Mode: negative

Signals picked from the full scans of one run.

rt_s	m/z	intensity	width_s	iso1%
12	250.948	2.9e1	9	-
15	248.941	2.6e1	16	-
15	246.940	2.2e1	11	-
20	250.944	2.8e1	9	-
20	116.930	1.8e1	6	-
24	164.898	3.8e1	14	-
27	246.939	2.0e1	15	-
28	305.792	1.8e1	12	-
29	304.784	2.0e1	12	-
35	248.944	2.9e1	13	-
35	302.792	2.2e1	33	-
36	158.894	2.5e1	13	-
43	288.937	7.4e2	4	-
43	402.920	5.6e2	4	-
43	304.917	4.7e2	5	-
43	548.857	4.5e2	4	-
43	516.901	4.1e2	4	-
43	274.960	3.3e2	4	-
43	174.957	3.2e2	6	-
43	273.964	2.9e2	4	-
43	404.920	2.4e2	4	-
43	664.832	1.3e2	4	-
43	114.989	5.3e1	5	-
43	308.908	4.5e1	4	-
44	146.963	1.1e2	5	-
46	158.979	3.8e2	6	-
50	259.026	1.8e2	5	-
50	642.691	7.8e1	6	-
51	245.046	2.8e2	3	-
52	603.008	9.9e1	4	-
53	565.052	4.7e2	6	18
54	316.743	6.6e2	4	-
54	318.744	3.4e2	4	-
54	606.082	8.7e1	5	-
55	195.055	2.8e2	4	-
55	243.904	5.4e1	12	-
55	362.721	4.1e1	7	-
55	535.040	3.4e1	10	-
56	404.109	2.2e2	4	-
56	672.088	9.2e1	3	-
57	911.050	7.9e2	3	-
57	897.033	4.6e2	3	-
57	571.975	1.9e2	5	-
57	372.048	1.3e2	3	-
57	875.083	1.2e2	4	-
57	562.933	2.9e1	10	-
58	115.005	6.9e1	18	-
58	573.969	6.0e1	3	-
59	133.015	1.3e2	7	-
59	603.017	3.0e1	6	-
60	341.113	2.3e2	9	-
60	197.910	4.4e1	9	-
60	560.952	2.3e1	5	-
61	143.002	3.3e1	16	-
61	245.896	2.6e1	11	-
61	328.910	1.8e1	9	-
64	162.897	5.5e1	7	-
65	440.038	2.5e1	7	-
67	137.010	2.5e1	14	-
71	112.989	2.8e1	20	-
72	406.984	4.7e1	4	-
72	302.907	3.7e1	9	-
73	299.909	1.9e1	8	-
75	246.941	1.9e1	16	-
77	158.894	3.2e1	29	-
78	424.029	7.4e2	5	-
78	423.034	6.8e2	5	-
78	164.898	3.8e1	17	-
79	422.027	1.1e3	5	-
82	250.945	2.0e1	11	-
83	250.950	2.0e1	9	-
83	246.938	2.0e1	11	-
86	272.090	1.7e2	6	-
86	358.993	8.8e1	5	-
86	232.957	2.7e1	6	-
86	489.875	2.7e1	8	-
87	306.078	7.7e2	8	19
87	669.086	2.7e2	3	-
87	540.060	1.9e2	3	-
87	666.077	1.5e2	3	-
87	667.076	1.2e2	4	-
87	671.079	1.2e2	5	-
87	361.999	1.2e2	5	12
87	433.962	9.3e1	5	-
87	431.963	7.8e1	8	-
87	254.083	7.2e1	4	-
87	288.068	5.6e1	5	-
87	432.961	4.6e1	4	-
87	179.048	3.2e1	5	-
87	143.047	2.9e1	4	-
87	210.093	2.6e1	4	-
88	306.080	4.7e2	8	32
88	799.048	2.0e2	8	-
88	801.050	1.1e2	9	-
89	1180.182	3.6e2	4	-
89	911.047	3.6e2	5	39
90	437.054	2.1e3	5	-
90	438.045	2.1e3	5	21
90	873.095	6.0e2	4	-
90	929.013	4.5e2	4	35
